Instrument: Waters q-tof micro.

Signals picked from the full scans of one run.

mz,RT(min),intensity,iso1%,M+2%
432.388,1.72,1.5e3,-,-
228.196,1.73,8.9e3,14,-
424.282,1.73,7.7e3,24,12
221.175,1.73,6.1e3,23,-
408.308,1.73,5.3e3,28,-
193.158,1.73,5.0e3,13,-
266.151,1.73,2.6e3,-,-
250.177,1.73,6.9e3,15,-
163.148,1.73,3.5e3,17,-
181.159,1.73,3.3e3,19,-
227.165,1.73,2.2e3,-,-
362.303,1.73,2.2e3,-,-
244.190,1.73,1.9e3,-,-
173.132,1.73,1.7e3,-,-
198.185,1.73,1.4e3,24,-
431.383,1.74,5.0e3,-,-
211.169,1.74,1.6e3,22,-
385.379,1.76,6.2e3,23,-
446.418,1.76,1.6e3,-,-
402.394,1.79,7.6e3,30,-
338.342,1.80,2.7e3,-,-
104.107,1.81,1.8e3,-,-
510.389,1.81,2.2e3,46,-
358.368,1.83,1.0e4,26,5
384.384,1.86,3.9e3,26,-
591.451,1.89,2.9e3,-,-
592.455,1.90,1.4e3,-,-
301.211,1.91,2.6e3,-,-
456.409,1.95,3.1e3,32,-
379.321,1.95,2.3e3,-,-
971.561,2.05,2.0e3,-,-
284.294,2.08,1.9e3,-,-
464.387,2.08,1.6e3,-,-
310.311,2.13,7.9e3,22,-
279.159,2.21,5.8e3,-,-
167.034,2.22,9.0e3,9,-
803.544,2.22,9.1e3,62,20
436.342,2.22,7.6e3,41,7
621.311,2.23,8.1e3,-,-
666.367,2.23,3.9e3,41,-
